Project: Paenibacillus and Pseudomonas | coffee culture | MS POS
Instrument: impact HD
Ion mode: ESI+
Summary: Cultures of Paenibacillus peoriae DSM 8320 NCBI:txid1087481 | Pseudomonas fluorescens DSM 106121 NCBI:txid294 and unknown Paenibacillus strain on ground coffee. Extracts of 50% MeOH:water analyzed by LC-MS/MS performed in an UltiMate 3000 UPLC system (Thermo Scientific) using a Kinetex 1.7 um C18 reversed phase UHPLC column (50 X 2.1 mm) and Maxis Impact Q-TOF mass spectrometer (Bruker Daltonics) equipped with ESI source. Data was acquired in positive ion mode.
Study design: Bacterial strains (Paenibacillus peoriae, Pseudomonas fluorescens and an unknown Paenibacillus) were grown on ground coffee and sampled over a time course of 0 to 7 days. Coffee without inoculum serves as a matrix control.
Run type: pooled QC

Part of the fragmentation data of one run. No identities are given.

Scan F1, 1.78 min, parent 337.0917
m/e | abundance
98.931 | 576
101.907 | 4585
116.945 | 553
119.921 | 2096
134.960 | 402
137.935 | 1237
155.949 | 816
176.960 | 687
179.935 | 4870
194.973 | 1141
195.060 | 375
196.968 | 398
197.948 | 9999
198.962 | 595
199.944 | 721
200.991 | 421
212.987 | 482
215.960 | 9145
216.963 | 524
217.956 | 817
257.956 | 713
275.971 | 374

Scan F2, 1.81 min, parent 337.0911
m/e | abundance
98.931 | 992
101.907 | 3850
116.947 | 359
119.922 | 1727
134.959 | 370
137.935 | 1323
155.949 | 447
176.960 | 641
179.935 | 4052
181.930 | 507
194.973 | 586
196.967 | 637
197.948 | 9208
198.953 | 418
199.944 | 815
200.989 | 417
212.985 | 502
215.960 | 9999
216.964 | 399
217.958 | 818
257.957 | 873
337.091 | 588

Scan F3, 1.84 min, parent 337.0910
m/e | abundance
98.931 | 808
101.907 | 4133
119.921 | 2162
137.936 | 785
155.948 | 796
164.910 | 337
176.962 | 729
178.959 | 381
179.935 | 4975
180.938 | 303
182.921 | 325
194.973 | 975
196.969 | 461
197.948 | 9901
198.950 | 455
199.946 | 614
200.990 | 432
212.985 | 380
215.961 | 9999
217.960 | 351
257.961 | 455
275.969 | 381

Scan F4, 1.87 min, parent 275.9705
m/e | abundance
98.932 | 3913
110.029 | 569
115.962 | 471
116.946 | 3174
132.920 | 1069
134.960 | 2632
138.031 | 6181
139.034 | 2942
145.973 | 590
150.934 | 1374
152.975 | 889
158.921 | 518
158.965 | 554
174.007 | 471
176.958 | 785
187.918 | 432
191.942 | 612
194.971 | 1631
195.061 | 9999
196.062 | 9882
197.066 | 828
212.985 | 756

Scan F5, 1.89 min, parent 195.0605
m/e | abundance
68.993 | 118
83.013 | 594
108.998 | 288
110.030 | 2159
111.014 | 112
111.033 | 143
123.004 | 1250
124.008 | 115
132.921 | 143
138.030 | 9999
139.033 | 721
150.935 | 192
195.061 | 3176

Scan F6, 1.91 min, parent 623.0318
m/e | abundance
289.927 | 481
331.940 | 734
351.947 | 609
393.961 | 1642
413.967 | 868
415.964 | 887
455.980 | 1181
457.976 | 445
475.988 | 1458
477.983 | 2735
478.986 | 406
540.003 | 7668
541.004 | 944
558.014 | 2531
559.016 | 382
623.032 | 9999

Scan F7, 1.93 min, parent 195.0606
m/e | abundance
68.993 | 163
83.013 | 590
108.998 | 324
110.030 | 2131
111.014 | 150
111.032 | 155
123.004 | 1344
124.006 | 101
132.921 | 114
138.030 | 9999
139.033 | 754
150.935 | 170
195.060 | 2817

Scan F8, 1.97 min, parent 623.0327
m/e | abundance
291.920 | 373
331.939 | 776
351.949 | 420
393.961 | 1336
413.967 | 704
415.963 | 1169
455.982 | 1272
457.978 | 487
475.989 | 1657
477.983 | 2742
540.002 | 7482
541.006 | 943
558.013 | 2352
623.032 | 9999

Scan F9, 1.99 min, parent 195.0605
m/e | abundance
68.994 | 126
83.013 | 602
108.998 | 463
110.030 | 2386
111.015 | 131
111.031 | 114
123.004 | 1220
124.007 | 109
132.921 | 132
138.030 | 9999
139.033 | 718
150.935 | 169
195.061 | 3088

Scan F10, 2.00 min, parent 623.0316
m/e | abundance
289.927 | 571
331.940 | 811
351.947 | 512
353.944 | 438
373.955 | 386
393.960 | 1296
413.968 | 1002
415.964 | 1065
455.982 | 1457
457.979 | 530
475.988 | 1727
477.983 | 2932
540.004 | 7501
541.009 | 850
558.014 | 2716
623.032 | 9999

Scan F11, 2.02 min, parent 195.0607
m/e | abundance
68.993 | 117
83.013 | 519
108.998 | 333
110.030 | 2340
111.033 | 151
123.004 | 1308
132.921 | 118
138.030 | 9999
139.033 | 754
150.935 | 204
195.061 | 3169

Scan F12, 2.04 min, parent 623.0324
m/e | abundance
289.926 | 570
331.941 | 879
351.949 | 447
393.962 | 1222
413.970 | 976
415.964 | 1099
455.981 | 1302
457.977 | 502
475.988 | 1654
477.984 | 2493
540.003 | 7730
541.005 | 1014
558.014 | 2853
623.033 | 9999

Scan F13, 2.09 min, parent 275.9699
m/e | abundance
98.931 | 5170
115.965 | 834
116.945 | 3034
116.968 | 532
124.973 | 665
125.971 | 697
132.923 | 940
134.960 | 3325
138.030 | 7182
139.033 | 2893
140.036 | 550
150.935 | 2021
152.974 | 1082
158.922 | 757
158.975 | 715
165.909 | 564
176.960 | 1100
194.974 | 591
195.061 | 8153
196.063 | 9999
197.067 | 646
212.988 | 871

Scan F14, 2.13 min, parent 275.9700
m/e | abundance
98.932 | 6489
110.031 | 655
115.965 | 720
116.946 | 3332
132.921 | 838
134.883 | 575
134.961 | 1645
138.030 | 4467
139.033 | 2632
145.975 | 560
150.935 | 1120
152.975 | 609
158.978 | 468
174.959 | 549
176.961 | 666
183.015 | 491
194.975 | 1291
195.061 | 9999
196.064 | 8598
197.064 | 1200
197.104 | 507
212.984 | 472

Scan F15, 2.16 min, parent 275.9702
m/e | abundance
98.932 | 5663
115.966 | 1102
116.945 | 2678
132.922 | 1280
134.883 | 659
134.961 | 1277
138.030 | 5136
139.033 | 3269
150.935 | 2055
152.971 | 568
158.975 | 522
165.907 | 460
176.959 | 754
176.975 | 588
183.017 | 584
185.936 | 506
194.973 | 1351
195.060 | 8202
196.063 | 9999
197.065 | 1007
197.104 | 485
212.984 | 464

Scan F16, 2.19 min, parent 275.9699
m/e | abundance
98.931 | 5688
110.031 | 909
116.946 | 2817
124.976 | 539
132.922 | 740
134.884 | 748
134.960 | 1533
138.031 | 4387
139.033 | 2047
150.931 | 1180
152.901 | 625
152.973 | 1217
158.970 | 814
165.902 | 720
173.929 | 592
176.960 | 1472
191.057 | 608
194.974 | 1307
195.060 | 9999
196.064 | 9750
197.068 | 925
212.987 | 715

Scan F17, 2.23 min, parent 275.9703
m/e | abundance
98.932 | 5781
110.031 | 483
115.965 | 807
116.946 | 2350
125.971 | 416
132.922 | 1080
134.884 | 542
134.960 | 1459
138.029 | 4602
139.032 | 2097
146.970 | 609
150.934 | 1219
152.974 | 1030
165.907 | 437
173.933 | 559
176.964 | 702
185.934 | 454
194.972 | 2231
195.061 | 9848
196.063 | 9999
197.062 | 803
212.988 | 509

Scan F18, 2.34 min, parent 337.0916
m/e | abundance
98.931 | 1396
101.907 | 4753
116.946 | 450
119.922 | 2004
137.936 | 1362
155.950 | 680
176.957 | 592
178.957 | 643
179.935 | 4995
181.930 | 417
182.921 | 390
194.975 | 693
196.968 | 718
197.947 | 9999
198.951 | 355
199.945 | 742
214.983 | 376
215.960 | 8568
217.960 | 385
257.958 | 606
275.971 | 417
337.093 | 447

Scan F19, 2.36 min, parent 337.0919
m/e | abundance
98.932 | 469
101.907 | 4502
116.946 | 677
119.921 | 2279
137.935 | 1791
155.948 | 694
176.959 | 620
178.958 | 506
179.935 | 4946
182.922 | 328
194.973 | 817
196.967 | 339
197.947 | 9999
198.952 | 521
199.945 | 700
200.934 | 500
212.986 | 522
215.960 | 9599
216.962 | 586
217.958 | 506
257.956 | 687
275.971 | 345

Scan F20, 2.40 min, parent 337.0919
m/e | abundance
98.932 | 652
101.907 | 3938
116.946 | 442
119.921 | 2037
137.935 | 1023
155.948 | 884
176.960 | 526
179.935 | 5170
182.923 | 337
194.975 | 635
195.061 | 314
196.973 | 477
197.948 | 9999
198.957 | 500
199.945 | 442
200.938 | 307
212.985 | 415
215.960 | 9462
217.961 | 295
257.958 | 475
275.972 | 519
337.089 | 292

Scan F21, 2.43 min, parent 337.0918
m/e | abundance
98.931 | 898
101.907 | 3999
116.945 | 321
119.920 | 1715
134.961 | 289
137.936 | 826
155.949 | 884
176.960 | 519
179.935 | 3947
194.972 | 493
195.059 | 496
196.970 | 338
197.948 | 9999
198.952 | 388
199.946 | 622
212.986 | 296
215.960 | 9193
216.966 | 436
217.957 | 734
257.956 | 550
275.969 | 475
337.090 | 439

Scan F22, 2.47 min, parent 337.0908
m/e | abundance
98.932 | 668
101.907 | 4248
116.947 | 522
119.921 | 1703
137.935 | 1291
155.946 | 390
164.908 | 289
176.960 | 409
178.955 | 333
179.935 | 4819
194.972 | 1064
196.970 | 692
197.948 | 9999
198.961 | 411
199.944 | 357
200.937 | 324
215.961 | 8974
216.965 | 452
217.960 | 379
257.959 | 747
275.970 | 549
337.092 | 626

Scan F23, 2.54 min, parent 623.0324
m/e | abundance
331.942 | 657
351.948 | 390
393.961 | 1423
413.970 | 798
415.963 | 1062
455.980 | 1192
475.989 | 1357
477.984 | 3096
478.984 | 448
540.003 | 7189
541.004 | 790
558.015 | 2448
559.018 | 382
623.032 | 9999

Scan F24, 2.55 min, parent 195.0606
m/e | abundance
68.993 | 120
83.013 | 616
108.998 | 317
110.030 | 2459
111.032 | 136
123.004 | 1310
132.921 | 106
138.030 | 9999
139.033 | 721
150.935 | 126
195.060 | 2981

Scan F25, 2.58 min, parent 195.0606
m/e | abundance
68.993 | 103
83.013 | 643
108.998 | 392
110.030 | 2326
111.014 | 149
111.033 | 119
123.004 | 1190
132.921 | 100
138.030 | 9999
139.033 | 652
150.936 | 142
195.061 | 3029

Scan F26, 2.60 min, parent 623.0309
m/e | abundance
155.978 | 350
271.015 | 392
331.940 | 630
351.947 | 612
393.962 | 1104
413.967 | 793
415.965 | 978
455.981 | 1226
457.976 | 386
475.987 | 1534
477.983 | 2821
478.980 | 406
540.003 | 7702
541.001 | 634
558.015 | 2406
623.033 | 9999

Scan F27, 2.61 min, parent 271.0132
m/e | abundance
64.986 | 255
67.998 | 180
78.970 | 160
80.001 | 354
92.004 | 4187
93.008 | 324
96.000 | 189
108.002 | 9999
109.006 | 662
110.019 | 713
115.988 | 1243
120.015 | 197
138.030 | 1826
148.938 | 361
155.978 | 6987
156.982 | 553
157.973 | 298
166.950 | 242
192.934 | 214
195.060 | 4155
196.063 | 236
210.947 | 294

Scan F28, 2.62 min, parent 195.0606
m/e | abundance
83.013 | 615
108.998 | 372
110.030 | 2267
111.014 | 118
111.034 | 108
123.004 | 1173
132.922 | 103
138.030 | 9999
139.033 | 748
150.935 | 127
195.061 | 3208

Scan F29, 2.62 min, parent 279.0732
m/e | abundance
92.004 | 1855
93.010 | 267
95.015 | 368
107.018 | 225
108.002 | 5732
109.006 | 379
110.018 | 388
122.032 | 768
123.039 | 363
124.048 | 9999
125.033 | 363
125.051 | 695
155.978 | 4682
156.981 | 336
157.976 | 197
186.005 | 1675
204.018 | 5971
205.021 | 524
206.016 | 219
213.089 | 1980
214.091 | 290
279.073 | 1468

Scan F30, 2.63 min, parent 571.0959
m/e | abundance
124.048 | 126
155.978 | 334
195.061 | 102
204.018 | 363
226.004 | 177
279.072 | 1662
280.075 | 334
281.070 | 208
292.996 | 1289
293.998 | 132
294.991 | 150
295.097 | 150
301.057 | 9999
302.059 | 1351
303.056 | 557
335.042 | 151
344.987 | 528
363.002 | 572
371.060 | 576
398.040 | 175

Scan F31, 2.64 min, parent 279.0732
m/e | abundance
92.004 | 2181
93.010 | 348
95.016 | 489
107.018 | 274
108.003 | 6420
109.006 | 456
110.018 | 406
122.032 | 933
123.040 | 400
124.048 | 9999
125.033 | 376
125.050 | 660
155.979 | 4394
156.981 | 271
157.975 | 201
186.005 | 1697
204.018 | 5078
205.020 | 447
206.014 | 232
213.088 | 1959
214.092 | 279
279.073 | 1082

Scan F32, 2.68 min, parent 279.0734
m/e | abundance
64.986 | 239
92.004 | 1882
93.010 | 275
95.015 | 399
98.932 | 639
108.002 | 6723
109.006 | 453
110.019 | 510
116.946 | 301
122.032 | 688
123.041 | 357
124.048 | 9999
125.033 | 350
125.052 | 819
134.959 | 397
155.979 | 5009
156.981 | 346
186.005 | 1506
204.018 | 5556
205.021 | 368
213.088 | 1708
279.073 | 1172

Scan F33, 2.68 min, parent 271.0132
m/e | abundance
64.985 | 238
92.004 | 1493
108.002 | 2839
110.021 | 274
115.965 | 349
115.988 | 563
124.972 | 178
132.921 | 229
138.030 | 4951
139.033 | 277
145.974 | 178
148.937 | 859
150.919 | 185
155.979 | 2766
156.979 | 289
166.952 | 383
183.011 | 203
192.933 | 689
195.061 | 9999
195.925 | 204
196.064 | 615
210.949 | 825

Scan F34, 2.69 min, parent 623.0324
m/e | abundance
287.929 | 361
289.925 | 388
331.939 | 860
351.947 | 453
393.960 | 1231
413.969 | 677
415.964 | 854
455.981 | 1531
457.979 | 445
475.988 | 1334
477.983 | 2656
478.983 | 370
540.002 | 7013
541.005 | 1072
558.014 | 2447
559.018 | 416
623.032 | 9999

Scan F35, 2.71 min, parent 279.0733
m/e | abundance
92.004 | 2071
93.010 | 327
95.016 | 538
98.932 | 1581
108.003 | 6010
109.007 | 366
110.018 | 368
116.946 | 618
122.032 | 889
123.039 | 413
124.048 | 9999
125.033 | 479
125.049 | 491
134.960 | 493
155.979 | 4480
156.982 | 342
186.005 | 1226
194.974 | 440
204.018 | 5600
205.020 | 448
213.088 | 1797
279.072 | 866

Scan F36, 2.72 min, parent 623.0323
m/e | abundance
289.925 | 549
331.940 | 618
351.948 | 641
353.945 | 400
393.960 | 1618
413.968 | 1078
415.963 | 1436
455.980 | 1489
457.976 | 397
475.988 | 1761
477.983 | 3135
478.986 | 458
540.003 | 8627
541.007 | 1007
558.014 | 3119
623.032 | 9999

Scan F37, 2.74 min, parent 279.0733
m/e | abundance
92.004 | 2123
93.008 | 354
95.016 | 317
98.931 | 1084
108.003 | 5727
109.006 | 370
110.019 | 485
116.947 | 468
122.033 | 505
123.041 | 274
124.048 | 9999
125.051 | 741
134.959 | 285
152.974 | 423
155.979 | 3889
176.959 | 321
186.005 | 1731
194.971 | 444
204.018 | 5063
205.021 | 343
213.089 | 1726
279.074 | 1009

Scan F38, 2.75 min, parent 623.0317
m/e | abundance
289.926 | 457
331.939 | 644
351.948 | 485
393.961 | 1302
413.968 | 844
415.964 | 919
455.981 | 1243
457.977 | 480
475.989 | 1345
477.982 | 2600
540.003 | 7211
541.007 | 769
558.015 | 2487
623.033 | 9999

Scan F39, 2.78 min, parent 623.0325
m/e | abundance
331.940 | 807
351.947 | 619
353.945 | 401
393.960 | 1660
413.968 | 1019
415.964 | 991
455.980 | 1318
457.979 | 384
475.989 | 1341
477.984 | 2809
540.003 | 7725
541.008 | 760
558.015 | 2621
623.033 | 9999

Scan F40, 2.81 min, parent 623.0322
m/e | abundance
289.927 | 406
331.942 | 703
337.091 | 749
351.948 | 634
393.961 | 1342
413.968 | 1001
415.965 | 889
455.981 | 1402
457.976 | 488
475.988 | 1595
477.985 | 2676
540.004 | 8102
541.007 | 962
558.015 | 2821
559.019 | 395
623.033 | 9999

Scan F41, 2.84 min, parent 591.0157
m/e | abundance
108.002 | 183
155.978 | 1129
285.003 | 809
286.011 | 118
286.999 | 342
306.987 | 9999
307.990 | 1229
308.984 | 2741
309.986 | 298
312.987 | 105
324.997 | 431
340.971 | 104
358.978 | 541
360.974 | 211
376.990 | 818
378.984 | 397
451.945 | 104

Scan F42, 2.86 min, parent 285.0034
m/e | abundance
64.986 | 396
67.999 | 161
78.972 | 110
80.002 | 242
92.004 | 3808
93.007 | 337
96.000 | 315
108.003 | 9999
109.005 | 585
110.019 | 685
129.979 | 875
131.978 | 249
155.978 | 7865
156.983 | 603
157.976 | 228
184.044 | 115

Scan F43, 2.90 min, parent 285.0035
m/e | abundance
64.986 | 309
67.997 | 145
77.987 | 108
78.970 | 141
80.001 | 253
92.004 | 4272
93.008 | 243
96.001 | 435
108.002 | 9999
109.005 | 859
110.018 | 941
120.016 | 174
129.980 | 736
131.977 | 282
134.940 | 167
152.954 | 216
155.979 | 7748
156.982 | 443
157.976 | 289
184.047 | 124

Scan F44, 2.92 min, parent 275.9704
m/e | abundance
78.971 | 698
98.932 | 7060
116.946 | 3227
117.033 | 868
132.922 | 1432
134.959 | 3537
138.029 | 5424
139.033 | 3369
148.989 | 727
150.915 | 1187
150.934 | 764
152.972 | 1439
176.962 | 2812
183.919 | 882
185.943 | 875
194.972 | 3442
195.060 | 9999
196.063 | 7455
197.066 | 1899
197.100 | 720
212.986 | 861
218.083 | 882

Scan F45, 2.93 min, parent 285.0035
m/e | abundance
64.985 | 286
67.998 | 151
78.970 | 151
80.001 | 270
92.004 | 3803
93.006 | 193
94.991 | 147
96.003 | 155
108.002 | 9999
109.006 | 1000
110.018 | 496
120.015 | 193
129.979 | 1332
131.976 | 471
134.943 | 301
150.916 | 264
152.956 | 294
155.978 | 7348
156.982 | 581
168.931 | 179
184.044 | 233
195.064 | 218

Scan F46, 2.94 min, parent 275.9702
m/e | abundance
98.931 | 9330
108.005 | 934
115.964 | 1284
116.946 | 4545
134.961 | 3093
137.981 | 1084
138.029 | 4563
139.033 | 1734
139.966 | 917
150.922 | 1593
152.974 | 2361
156.982 | 976
165.909 | 1076
174.006 | 926
176.961 | 3193
183.017 | 1726
185.935 | 1201
194.972 | 5580
195.061 | 8905
196.063 | 9999
197.068 | 1318
212.988 | 1593

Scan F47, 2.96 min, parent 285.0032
m/e | abundance
64.986 | 399
67.997 | 475
77.985 | 123
78.971 | 228
80.000 | 198
92.004 | 3515
93.007 | 138
96.001 | 471
104.989 | 130
108.003 | 9999
109.008 | 520
110.019 | 867
120.016 | 233
129.980 | 942
130.983 | 136
131.977 | 256
134.970 | 107
150.915 | 220
155.979 | 5976
156.983 | 864
157.975 | 450
200.013 | 121

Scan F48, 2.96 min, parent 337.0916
m/e | abundance
98.932 | 1083
101.906 | 5366
116.946 | 659
119.921 | 1744
134.958 | 408
137.935 | 1002
155.950 | 1102
164.908 | 343
176.960 | 562
179.935 | 4721
182.919 | 357
194.972 | 802
196.968 | 489
197.947 | 9999
198.953 | 508
199.945 | 507
215.961 | 9721
216.965 | 395
217.959 | 610
257.956 | 649
275.968 | 356
337.093 | 632

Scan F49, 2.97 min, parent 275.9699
m/e | abundance
98.931 | 8490
111.032 | 1017
116.945 | 1998
124.971 | 828
134.959 | 2861
138.028 | 4243
139.030 | 1612
145.970 | 596
148.988 | 708
150.933 | 1073
152.971 | 715
153.008 | 743
165.910 | 757
168.927 | 1157
176.959 | 1739
194.972 | 4235
195.063 | 6913
196.062 | 9999
197.067 | 1339
197.102 | 870
212.983 | 1416
215.035 | 624

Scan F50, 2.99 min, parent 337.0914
m/e | abundance
98.931 | 767
101.907 | 4599
116.945 | 380
119.921 | 1731
137.934 | 1301
155.947 | 763
164.909 | 300
176.960 | 380
178.955 | 309
179.935 | 4323
181.934 | 311
182.924 | 343
194.974 | 518
195.060 | 451
196.970 | 295
197.948 | 9999
215.960 | 7514
216.962 | 440
217.959 | 383
257.960 | 1100
275.969 | 688
337.093 | 479

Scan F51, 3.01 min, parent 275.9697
m/e | abundance
98.932 | 8900
110.029 | 1136
116.946 | 4631
124.050 | 896
124.973 | 1041
134.885 | 845
134.960 | 3969
138.031 | 5864
139.033 | 3415
150.931 | 1485
152.896 | 1129
152.970 | 699
153.012 | 707
154.966 | 779
165.908 | 1741
176.960 | 2286
194.973 | 3430
195.060 | 9999
196.064 | 6713
197.060 | 1056
197.101 | 685
212.983 | 1391

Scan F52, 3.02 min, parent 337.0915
m/e | abundance
98.931 | 421
101.907 | 5248
116.944 | 432
119.921 | 2639
137.935 | 1554
155.951 | 803
176.962 | 490
179.934 | 5014
182.922 | 476
194.972 | 589
195.063 | 351
196.970 | 454
197.947 | 9999
198.955 | 549
199.944 | 590
200.933 | 532
212.987 | 425
215.960 | 9931
216.971 | 380
217.954 | 536
257.958 | 788
275.964 | 367

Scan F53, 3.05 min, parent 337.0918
m/e | abundance
98.932 | 790
101.907 | 5131
116.946 | 454
119.921 | 1548
134.960 | 309
137.935 | 1504
155.948 | 861
176.959 | 273
179.935 | 4587
194.972 | 728
196.971 | 376
197.948 | 9999
198.961 | 358
199.945 | 323
200.936 | 481
212.982 | 404
214.979 | 361
215.961 | 9789
216.971 | 379
217.961 | 436
257.957 | 871
337.093 | 534

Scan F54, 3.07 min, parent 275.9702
m/e | abundance
98.931 | 7607
105.029 | 1156
115.966 | 1100
116.946 | 3684
124.972 | 749
134.958 | 2201
135.892 | 710
138.032 | 4187
139.033 | 3213
150.937 | 1977
152.897 | 669
152.976 | 901
168.929 | 1100
175.969 | 806
176.960 | 3022
191.056 | 742
194.972 | 5790
195.061 | 9999
196.063 | 8022
204.018 | 742
212.987 | 1754
233.114 | 686

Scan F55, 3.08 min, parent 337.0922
m/e | abundance
98.931 | 809
101.906 | 5146
116.945 | 313
119.921 | 2148
134.959 | 446
137.936 | 1125
155.949 | 1091
176.959 | 658
179.934 | 3676
181.933 | 384
182.922 | 336
194.974 | 887
195.058 | 351
197.948 | 9999
199.946 | 386
215.961 | 9896
216.965 | 467
217.958 | 943
233.973 | 348
257.959 | 583
275.972 | 467
337.094 | 608

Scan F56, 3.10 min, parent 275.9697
m/e | abundance
91.010 | 467
98.931 | 5766
115.964 | 503
116.946 | 5014
134.959 | 1786
136.937 | 603
137.896 | 408
138.030 | 4536
139.033 | 3105
150.934 | 627
152.900 | 438
153.010 | 443
168.985 | 390
176.961 | 2413
183.921 | 396
194.973 | 3259
195.060 | 9999
196.064 | 8510
197.065 | 928
197.102 | 745
212.991 | 1188

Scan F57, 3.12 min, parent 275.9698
m/e | abundance
98.931 | 6674
105.029 | 929
111.038 | 757
116.946 | 7655
134.960 | 2007
138.030 | 6860
139.033 | 952
146.970 | 937
150.918 | 734
150.937 | 1398
152.973 | 1741
165.905 | 906
168.930 | 1093
176.958 | 3652
185.936 | 1093
191.057 | 851
194.974 | 3982
195.060 | 9999
196.064 | 8266
197.066 | 1936
197.100 | 929
212.986 | 2138

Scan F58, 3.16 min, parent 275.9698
m/e | abundance
98.932 | 9052
99.935 | 697
100.900 | 583
115.967 | 712
116.945 | 4340
134.881 | 1484
134.959 | 2084
138.030 | 4741
139.033 | 2741
150.919 | 1205
152.895 | 621
153.008 | 1189
157.989 | 666
165.907 | 598
176.960 | 2462
183.933 | 561
194.972 | 4848
195.060 | 9999
196.064 | 8666
197.100 | 674
205.073 | 644
212.984 | 2553

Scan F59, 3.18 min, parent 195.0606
m/e | abundance
83.013 | 647
108.998 | 350
110.030 | 2318
111.014 | 152
111.033 | 146
123.004 | 1180
124.007 | 130
138.030 | 9999
139.033 | 678
195.061 | 3081

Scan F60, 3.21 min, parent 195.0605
m/e | abundance
68.993 | 178
83.013 | 595
108.998 | 350
110.030 | 2396
111.014 | 150
111.033 | 143
123.004 | 1216
138.030 | 9999
139.033 | 740
195.061 | 2986
